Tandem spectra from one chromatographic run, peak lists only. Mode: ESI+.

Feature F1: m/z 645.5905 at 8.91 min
peak 105.1005 I=17.3
peak 121.1266 I=15.4
peak 128.9848 I=14.4
peak 133.1350 I=17.0
peak 147.1690 I=14.7
peak 161.1761 I=17.6
peak 165.0978 I=17.0
peak 165.1617 I=16.0
peak 199.0175 I=16.0
peak 200.1384 I=15.4
peak 211.1440 I=19.0
peak 218.0963 I=16.7
peak 223.1472 I=15.0
peak 233.1304 I=100.0
peak 234.1291 I=48.0
peak 235.2948 I=16.3
peak 255.2640 I=21.9
peak 265.2085 I=18.0
peak 293.1270 I=15.4
peak 305.0640 I=17.6
peak 327.3064 I=16.0
peak 333.2379 I=16.0
peak 335.2648 I=15.7
peak 365.2240 I=17.6
peak 375.3245 I=15.7
peak 387.3222 I=21.9
peak 389.3223 I=39.5
peak 496.5403 I=15.4
peak 514.5096 I=14.7
peak 557.5547 I=17.0
peak 576.5674 I=15.7
peak 611.5837 I=14.7
peak 618.5229 I=17.3
peak 633.4443 I=15.7
peak 642.6334 I=15.4
peak 643.6184 I=22.2

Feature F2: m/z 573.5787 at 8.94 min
peak 74.8943 I=11.3
peak 95.0657 I=8.8
peak 107.1026 I=8.9
peak 120.1049 I=8.8
peak 130.1053 I=10.3
peak 131.0096 I=8.9
peak 135.0994 I=10.3
peak 137.1504 I=7.6
peak 138.0811 I=8.6
peak 145.1205 I=8.0
peak 169.1324 I=8.4
peak 175.1408 I=11.7
peak 175.1882 I=9.3
peak 193.2142 I=8.9
peak 211.1653 I=8.2
peak 216.9667 I=8.0
peak 226.9831 I=8.9
peak 232.7627 I=10.3
peak 239.2236 I=7.8
peak 261.1886 I=100.0
peak 262.1959 I=22.2
peak 263.1958 I=9.1
peak 266.0068 I=8.4
peak 278.1888 I=9.3
peak 293.2599 I=8.6
peak 305.2026 I=9.1
peak 330.2656 I=10.5
peak 365.1932 I=7.8
peak 411.4272 I=23.4
peak 412.4304 I=14.4
peak 499.5724 I=8.6
peak 510.3819 I=8.0
peak 570.4962 I=9.1
peak 570.8153 I=14.2
peak 571.4883 I=8.0
peak 571.5901 I=8.6

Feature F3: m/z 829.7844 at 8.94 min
peak 75.0492 I=35.7
peak 90.9941 I=32.5
peak 124.0619 I=33.8
peak 127.0948 I=31.8
peak 133.0088 I=33.8
peak 158.9889 I=62.4
peak 203.1067 I=31.8
peak 205.0835 I=36.4
peak 216.9484 I=31.2
peak 226.9877 I=46.1
peak 227.9848 I=39.0
peak 244.9693 I=31.8
peak 245.1291 I=37.7
peak 285.1539 I=31.2
peak 345.2745 I=33.1
peak 357.2489 I=31.2
peak 389.2991 I=31.2
peak 413.1602 I=39.0
peak 491.3658 I=34.4
peak 501.3518 I=51.3
peak 519.2751 I=33.1
peak 545.3997 I=42.2
peak 545.4459 I=40.9
peak 571.4666 I=100.0
peak 572.4094 I=33.8
peak 573.4089 I=31.2
peak 653.5419 I=31.8
peak 661.5579 I=36.4
peak 690.0981 I=33.1
peak 690.5787 I=36.4
peak 730.1616 I=37.0
peak 767.8469 I=31.8
peak 826.6993 I=39.0
peak 827.7052 I=47.4
peak 827.7773 I=39.0
peak 828.1918 I=32.5

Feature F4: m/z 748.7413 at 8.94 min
peak 107.9852 I=23.4
peak 142.9701 I=26.6
peak 185.0692 I=27.6
peak 226.9890 I=29.2
peak 227.9908 I=22.4
peak 235.0071 I=24.0
peak 240.1534 I=25.5
peak 251.1643 I=36.5
peak 252.1644 I=22.9
peak 265.1447 I=33.9
peak 266.0100 I=39.1
peak 289.2316 I=27.6
peak 300.9548 I=29.7
peak 303.1737 I=22.4
peak 319.2357 I=23.4
peak 343.2489 I=28.1
peak 372.0771 I=22.4
peak 385.2839 I=25.0
peak 401.2983 I=24.5
peak 449.2303 I=22.9
peak 461.3698 I=24.0
peak 489.4134 I=35.4
peak 497.3879 I=22.9
peak 565.4794 I=22.4
peak 593.5685 I=30.7
peak 655.8774 I=22.9
peak 709.4987 I=100.0
peak 711.4905 I=47.4
peak 712.5984 I=24.0
peak 724.9548 I=22.9
peak 744.6531 I=25.0
peak 744.6945 I=25.5
peak 744.9517 I=28.6
peak 745.2963 I=29.7
peak 745.6615 I=92.7
peak 746.6733 I=32.8

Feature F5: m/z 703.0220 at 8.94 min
peak 105.8631 I=6.4
peak 130.0085 I=7.3
peak 158.9942 I=9.2
peak 183.9439 I=6.6
peak 197.8356 I=6.6
peak 203.2338 I=6.8
peak 226.9880 I=39.4
peak 266.0080 I=16.5
peak 294.9927 I=8.5
peak 346.2766 I=6.5
peak 347.2950 I=6.3
peak 362.9829 I=14.4
peak 365.1940 I=12.7
peak 370.1042 I=6.8
peak 392.3065 I=10.1
peak 415.2864 I=6.1
peak 417.2951 I=18.8
peak 418.2893 I=6.0
peak 419.3026 I=6.0
peak 430.9859 I=20.5
peak 465.3808 I=6.3
peak 516.8943 I=6.0
peak 598.0492 I=6.4
peak 625.9055 I=6.8
peak 646.8840 I=6.5
peak 667.5764 I=7.9
peak 668.5838 I=7.4
peak 683.5784 I=6.1
peak 683.7968 I=6.4
peak 698.6030 I=7.1
peak 699.1034 I=100.0
peak 699.6011 I=64.0
peak 700.1025 I=22.6
peak 700.5823 I=21.8
peak 700.6770 I=10.6
peak 701.1029 I=19.3

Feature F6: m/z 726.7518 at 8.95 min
peak 158.9911 I=27.5
peak 237.1520 I=29.5
peak 262.2962 I=100.0
peak 268.0182 I=28.0
peak 331.2312 I=26.9
peak 453.3322 I=26.9
peak 473.3617 I=60.6
peak 499.0658 I=26.9
peak 528.6074 I=34.2
peak 546.6111 I=66.8
peak 547.6115 I=71.5
peak 564.6805 I=28.5
peak 583.5004 I=27.5
peak 593.5523 I=74.1
peak 655.5515 I=30.1
peak 661.5604 I=57.0
peak 685.5424 I=51.8
peak 686.5475 I=28.0
peak 691.0962 I=30.6
peak 698.6071 I=47.7
peak 705.9437 I=53.4
peak 706.3873 I=32.1
peak 706.6082 I=34.7
peak 707.2703 I=29.0
peak 707.6405 I=29.0
peak 708.6089 I=30.6
peak 708.6891 I=73.1
peak 710.6895 I=36.3
peak 723.0963 I=35.7
peak 723.4977 I=32.6
peak 723.6134 I=88.1
peak 723.7010 I=79.8
peak 724.1290 I=29.5
peak 724.6491 I=33.2
peak 724.6937 I=60.6
peak 724.9445 I=42.5

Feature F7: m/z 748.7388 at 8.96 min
peak 119.1020 I=45.7
peak 121.0851 I=39.4
peak 122.9633 I=37.8
peak 155.0904 I=44.9
peak 161.1548 I=37.0
peak 164.1373 I=42.5
peak 205.1352 I=44.9
peak 226.9894 I=91.3
peak 227.1755 I=37.8
peak 252.1570 I=38.6
peak 266.0102 I=40.2
peak 281.2197 I=37.0
peak 319.3687 I=37.0
peak 353.1918 I=42.5
peak 367.2765 I=55.9
peak 462.4114 I=37.8
peak 468.4993 I=39.4
peak 487.2870 I=67.0
peak 489.4580 I=37.0
peak 495.4042 I=38.6
peak 582.5590 I=41.7
peak 599.4353 I=37.8
peak 653.6082 I=41.7
peak 687.6632 I=38.6
peak 693.4662 I=67.7
peak 709.5110 I=67.0
peak 711.4977 I=53.6
peak 712.5032 I=37.8
peak 744.6527 I=100.0
peak 744.6968 I=43.3
peak 745.0035 I=41.0
peak 745.1462 I=45.7
peak 745.6433 I=55.9
peak 745.7000 I=54.3
peak 745.9863 I=40.2
peak 746.6735 I=48.8

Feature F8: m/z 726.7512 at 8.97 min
peak 113.9673 I=23.0
peak 130.0053 I=31.7
peak 158.9861 I=28.3
peak 187.1268 I=23.5
peak 198.0262 I=25.2
peak 226.9931 I=39.6
peak 252.9205 I=24.8
peak 266.0106 I=28.7
peak 280.3203 I=23.5
peak 337.1603 I=25.2
peak 403.3429 I=30.9
peak 442.4060 I=23.9
peak 445.3465 I=31.3
peak 528.6217 I=29.6
peak 546.6626 I=35.7
peak 593.5492 I=34.8
peak 661.5662 I=27.0
peak 685.5530 I=100.0
peak 686.5604 I=38.7
peak 690.6005 I=27.8
peak 691.0980 I=43.9
peak 702.6088 I=25.2
peak 705.6166 I=38.3
peak 705.6536 I=25.2
peak 705.9484 I=38.7
peak 706.2876 I=25.7
peak 708.7075 I=41.3
peak 723.1562 I=31.3
peak 723.3167 I=25.7
peak 723.7092 I=65.2
peak 723.7587 I=23.0
peak 724.1438 I=28.3
peak 724.3064 I=23.5
peak 724.7091 I=54.8
peak 724.7486 I=29.1
peak 724.9586 I=59.6

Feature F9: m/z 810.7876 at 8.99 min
peak 109.1289 I=25.9
peak 130.0241 I=73.0
peak 131.0292 I=28.1
peak 133.0240 I=25.9
peak 149.1050 I=30.3
peak 159.0080 I=48.7
peak 227.0152 I=100.0
peak 227.1889 I=25.4
peak 255.1303 I=26.5
peak 266.0359 I=33.5
peak 334.0512 I=32.4
peak 337.1661 I=25.9
peak 367.3246 I=25.4
peak 402.0474 I=42.7
peak 419.3466 I=24.3
peak 485.0418 I=26.5
peak 501.4152 I=24.9
peak 503.4448 I=25.4
peak 510.4539 I=24.3
peak 529.5180 I=27.6
peak 531.4673 I=41.1
peak 531.5062 I=57.3
peak 539.4531 I=24.3
peak 557.4719 I=24.9
peak 585.2355 I=24.9
peak 603.5770 I=24.3
peak 677.7159 I=27.6
peak 694.2950 I=25.9
peak 695.8260 I=33.5
peak 698.6774 I=28.6
peak 726.6813 I=27.0
peak 727.7272 I=35.7
peak 750.2430 I=24.3
peak 793.9207 I=24.9
peak 807.8544 I=76.7
peak 808.7774 I=50.8

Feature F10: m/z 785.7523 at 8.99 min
peak 49.9121 I=31.2
peak 130.0223 I=33.1
peak 186.1807 I=40.3
peak 199.0209 I=31.2
peak 201.0093 I=30.5
peak 227.0108 I=32.5
peak 227.0305 I=44.2
peak 262.3259 I=65.6
peak 277.2132 I=40.9
peak 293.2906 I=29.2
peak 313.1685 I=29.9
peak 327.3212 I=29.2
peak 345.3022 I=51.3
peak 369.3672 I=30.5
peak 402.3330 I=30.5
peak 473.4359 I=30.5
peak 501.4292 I=100.0
peak 501.4939 I=34.4
peak 505.4301 I=31.8
peak 526.0911 I=38.3
peak 529.4533 I=39.6
peak 529.5064 I=38.9
peak 557.5223 I=31.8
peak 608.7310 I=46.1
peak 631.7422 I=34.4
peak 656.0647 I=35.7
peak 678.7103 I=29.9
peak 678.9901 I=29.9
peak 740.1401 I=29.9
peak 765.0554 I=31.8
peak 782.8032 I=35.1
peak 783.2474 I=35.1
peak 783.7563 I=59.7
peak 783.7976 I=88.3
peak 783.8290 I=57.8
peak 784.1393 I=31.2

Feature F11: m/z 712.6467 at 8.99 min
peak 95.0011 I=40.0
peak 140.1494 I=40.9
peak 190.0566 I=46.9
peak 227.0143 I=100.0
peak 266.0326 I=40.0
peak 286.9592 I=40.0
peak 306.1034 I=43.5
peak 373.3061 I=40.0
peak 402.4128 I=45.2
peak 429.3828 I=56.5
peak 459.4725 I=39.1
peak 473.4182 I=39.1
peak 491.0828 I=41.7
peak 510.2607 I=43.5
peak 577.8405 I=40.0
peak 605.6454 I=41.7
peak 644.1438 I=44.3
peak 645.6384 I=77.4
peak 647.4287 I=40.9
peak 665.6430 I=50.4
peak 667.3292 I=44.3
peak 673.0387 I=50.4
peak 686.3257 I=49.6
peak 686.6773 I=49.6
peak 689.9891 I=48.7
peak 692.6559 I=46.1
peak 708.7537 I=57.4
peak 709.1773 I=40.9
peak 709.6939 I=91.3
peak 709.7831 I=60.0
peak 709.7953 I=66.1
peak 710.1945 I=48.7
peak 710.7853 I=41.7

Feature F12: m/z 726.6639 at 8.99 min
peak 130.0227 I=48.1
peak 159.0196 I=28.9
peak 171.8629 I=26.2
peak 227.0122 I=81.8
peak 231.2505 I=33.7
peak 243.1736 I=29.4
peak 262.3270 I=36.9
peak 266.0330 I=38.0
peak 274.1951 I=27.3
peak 301.1929 I=26.7
peak 353.1557 I=28.3
peak 417.3795 I=44.9
peak 438.0184 I=28.3
peak 470.0534 I=27.8
peak 591.8984 I=35.8
peak 659.6416 I=37.4
peak 660.6246 I=26.7
peak 685.6304 I=74.4
peak 686.6257 I=38.5
peak 696.6603 I=26.2
peak 699.7029 I=36.9
peak 705.6545 I=30.5
peak 706.0132 I=30.5
peak 706.1301 I=26.2
peak 710.0037 I=27.8
peak 713.9039 I=30.0
peak 722.7517 I=35.8
peak 723.1955 I=26.2
peak 723.5806 I=26.7
peak 723.7095 I=30.0
peak 723.7731 I=58.8
peak 724.7018 I=32.6
peak 724.7855 I=47.1
peak 724.9427 I=28.3
peak 725.0375 I=100.0

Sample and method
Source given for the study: LapTop
MS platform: maXis
Study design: 47 runs from 96-well plate positions, measured on a maXis instrument.
Data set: LapTop v2
